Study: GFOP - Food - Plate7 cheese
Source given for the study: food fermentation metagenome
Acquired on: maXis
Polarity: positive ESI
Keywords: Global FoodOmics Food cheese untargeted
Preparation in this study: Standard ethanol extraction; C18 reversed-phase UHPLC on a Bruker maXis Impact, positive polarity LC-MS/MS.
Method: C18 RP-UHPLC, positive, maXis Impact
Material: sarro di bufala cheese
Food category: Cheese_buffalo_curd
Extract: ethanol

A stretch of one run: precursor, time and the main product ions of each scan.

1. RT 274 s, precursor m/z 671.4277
(473.2867 100)
(474.2894 31)
(376.2324 16)
(245.1341 8)
(279.1781 7)
(360.2013 7)
(217.1392 7)
(342.1895 5)
(475.2903 5)
(377.2343 5)
(199.1478 4)
(171.1502 3)
(126.0553 2)
(246.1384 2)
(120.0787 2)

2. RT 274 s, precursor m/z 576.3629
(404.7364 100)
(390.7380 51)
(405.2379 48)
(231.1750 40)
(342.2104 38)
(183.1533 38)
(86.0990 34)
(155.0844 28)
(391.2397 27)
(447.2801 25)
(461.2796 22)
(410.2603 21)
(211.1477 19)
(356.2084 19)
(70.0671 18)
(342.7117 15)
(405.7381 15)
(467.2842 13)
(447.7840 13)
(331.1989 12)
(127.0886 11)
(461.7821 11)
(313.6998 10)
(317.2024 9)
(564.3409 9)
(254.1571 7)
(240.1624 7)
(232.1770 7)
(393.2337 6)
(283.1727 6)
(391.7404 6)
(441.3188 6)
(115.0882 5)
(411.2633 5)
(356.7103 5)
(382.2640 5)

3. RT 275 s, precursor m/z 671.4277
(473.2864 100)
(474.2906 29)
(376.2298 18)
(245.1320 9)
(217.1397 6)
(199.1503 5)
(126.0577 5)
(623.0416 5)
(377.2335 5)
(279.1774 4)
(171.1518 4)
(360.2008 4)
(342.1913 4)
(475.2902 3)
(70.0675 3)
(541.2833 3)
(612.8185 2)
(669.8328 2)

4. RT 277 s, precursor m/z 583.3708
(183.1523 100)
(461.2768 63)
(342.2485 53)
(461.7830 47)
(211.1487 39)
(412.7490 36)
(398.7524 35)
(404.7365 32)
(376.7282 31)
(376.2262 26)
(313.6966 25)
(447.2834 25)
(86.0987 24)
(240.1630 23)
(70.0664 21)
(523.3478 21)
(498.3201 20)
(325.2197 19)
(339.2191 18)
(503.8227 17)
(399.2502 16)
(410.2585 15)
(405.2332 15)
(447.7802 15)
(504.3233 15)
(413.2515 14)
(342.2102 14)
(245.1891 14)
(132.1054 14)
(314.2010 14)
(327.6956 13)
(524.3455 13)
(336.2044 13)
(169.1388 12)
(143.1204 11)
(393.2366 11)

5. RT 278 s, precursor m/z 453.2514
(120.0831 100)
(227.1070 63)
(245.1336 61)
(217.1387 59)
(166.0901 46)
(199.1106 33)
(143.1203 22)
(326.1800 19)
(218.1422 13)
(228.1119 11)
(268.1686 11)
(70.0680 11)
(374.1784 10)
(121.0866 9)
(171.1159 9)
(298.1839 9)
(246.1378 9)
(169.1002 8)
(72.0844 7)
(167.0941 7)
(265.1594 6)
(183.1205 6)
(415.2492 6)
(201.1271 6)
(443.2416 6)
(387.2483 5)
(149.0624 5)
(425.2536 5)
(141.1057 5)
(200.1165 5)
(397.2167 4)
(269.1733 4)
(298.1504 4)
(316.1712 4)
(103.0547 4)
(280.1721 4)

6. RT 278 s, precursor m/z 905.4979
(491.2606 100)
(735.3864 71)
(905.4955 44)
(326.1780 43)
(736.3895 33)
(227.1070 33)
(492.2644 28)
(245.1337 17)
(217.1376 16)
(570.3051 16)
(740.4142 15)
(471.2337 14)
(268.1712 13)
(737.3954 8)
(741.4182 8)
(415.2431 8)
(265.1595 7)
(638.3342 7)
(806.4251 6)
(327.1789 6)
(473.2506 6)
(387.2471 5)
(571.3088 5)
(641.3445 5)
(493.2692 5)
(472.2398 5)
(199.1111 5)
(298.1807 4)
(542.3056 4)
(228.1112 4)
(316.1737 4)
(269.1741 3)
(229.1236 2)
(246.1349 2)
(374.1795 2)
(512.2987 2)

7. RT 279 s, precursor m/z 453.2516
(120.0837 100)
(217.1374 70)
(227.1086 60)
(166.0910 48)
(245.1335 44)
(199.1119 35)
(326.1796 24)
(72.0829 19)
(171.1131 12)
(70.0679 11)
(143.1192 11)
(268.1710 10)
(218.1392 10)
(169.1001 9)
(121.0856 8)
(246.1403 8)
(374.1756 8)
(169.1377 7)
(201.1283 7)
(298.1824 6)
(415.2426 6)
(103.0579 5)
(443.2405 5)
(316.1694 5)
(183.1193 5)
(228.1100 5)
(446.2610 5)
(342.1920 5)
(197.1358 5)
(327.1826 5)
(141.1017 4)
(397.2144 4)
(265.1581 4)
(200.1142 4)
(430.2504 4)
(229.1237 4)

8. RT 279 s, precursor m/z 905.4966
(491.2608 100)
(735.3870 67)
(326.1779 43)
(905.4963 40)
(227.1081 40)
(492.2651 32)
(736.3901 28)
(245.1335 19)
(268.1709 16)
(471.2329 15)
(740.4128 14)
(217.1378 13)
(570.3044 13)
(327.1784 9)
(387.2474 8)
(737.3933 8)
(265.1601 8)
(415.2409 7)
(741.4197 7)
(571.3093 7)
(473.2461 6)
(638.3277 6)
(641.3453 5)
(542.3026 5)
(493.2663 5)
(199.1102 5)
(472.2344 5)
(806.4280 4)
(712.4236 4)
(298.1861 3)
(246.1370 3)
(496.2893 3)
(639.3356 3)
(228.1083 3)
(171.1142 3)
(166.0891 3)

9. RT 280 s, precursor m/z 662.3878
(245.1183 100)
(397.2553 27)
(496.3239 23)
(298.1825 22)
(583.3401 21)
(455.2751 13)
(246.1227 12)
(622.0453 11)
(342.1888 10)
(497.3270 9)
(584.3384 9)
(136.0787 9)
(297.1953 7)
(355.1671 7)
(369.2567 7)
(398.2557 7)
(70.0681 7)
(296.2040 6)
(593.3805 6)
(217.1378 6)
(326.2166 5)
(199.1124 5)
(181.1021 5)
(427.2812 5)
(148.0622 5)
(472.2979 5)
(120.0836 5)
(155.0847 5)
(555.3411 4)
(197.1335 4)
(242.1544 4)
(235.1505 4)
(209.0962 4)
(229.1607 4)
(468.3244 4)
(86.0985 4)

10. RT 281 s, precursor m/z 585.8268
(583.3369 100)
(227.1073 91)
(150.0609 64)
(199.1113 59)
(455.2757 55)
(197.1326 53)
(86.0984 49)
(263.1474 44)
(169.1364 44)
(554.3475 43)
(342.1878 39)
(245.1332 37)
(441.2593 34)
(217.1386 30)
(555.3434 26)
(486.2814 25)
(133.0340 25)
(489.2461 24)
(358.2212 23)
(427.2794 22)
(456.2766 21)
(472.3006 20)
(294.1877 20)
(70.0677 19)
(341.7071 19)
(120.0830 18)
(104.0544 15)
(101.0734 14)
(215.1431 12)
(228.1119 12)
(413.2621 12)
(340.1945 12)
(571.3694 11)
(126.0561 11)
(195.1161 11)
(209.0968 10)

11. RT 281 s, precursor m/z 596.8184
(547.2809 100)
(547.7842 54)
(169.1371 48)
(197.1326 32)
(227.1048 24)
(498.7499 24)
(150.0612 23)
(455.2770 23)
(548.2828 21)
(245.1312 20)
(217.1377 17)
(70.0672 16)
(199.1122 15)
(583.3335 15)
(263.1494 14)
(584.3397 14)
(555.3461 12)
(489.2509 12)
(170.1372 10)
(554.3472 10)
(342.1926 9)
(556.3461 9)
(486.2755 8)
(490.2464 8)
(120.0812 8)
(441.2572 8)
(126.0548 8)
(195.1207 8)
(294.1859 7)
(340.1937 7)
(499.2599 7)
(548.7833 7)
(427.2767 6)
(86.0982 6)
(285.1315 6)
(416.2084 6)

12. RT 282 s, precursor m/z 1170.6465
(1170.6481 100)
(682.4067 50)
(683.4098 18)
(583.3364 12)
(489.2486 9)
(554.3447 9)
(1021.5918 7)
(617.3080 6)
(197.1319 6)
(1071.5724 6)
(455.2759 5)
(684.4113 5)
(1022.5957 4)
(555.3452 4)
(584.3375 4)
(169.1362 4)
(654.4110 3)
(441.2610 3)
(908.5094 3)
(342.1897 3)
(486.2834 3)
(294.1870 3)
(571.3708 2)
(974.5209 2)
(1072.5824 2)
(490.2528 2)
(599.2999 2)
(526.3454 2)
(413.2621 2)
(618.3127 2)
(456.2743 2)
(358.2193 2)
(227.1050 2)
(340.1921 2)
(655.4183 2)
(909.5039 1)
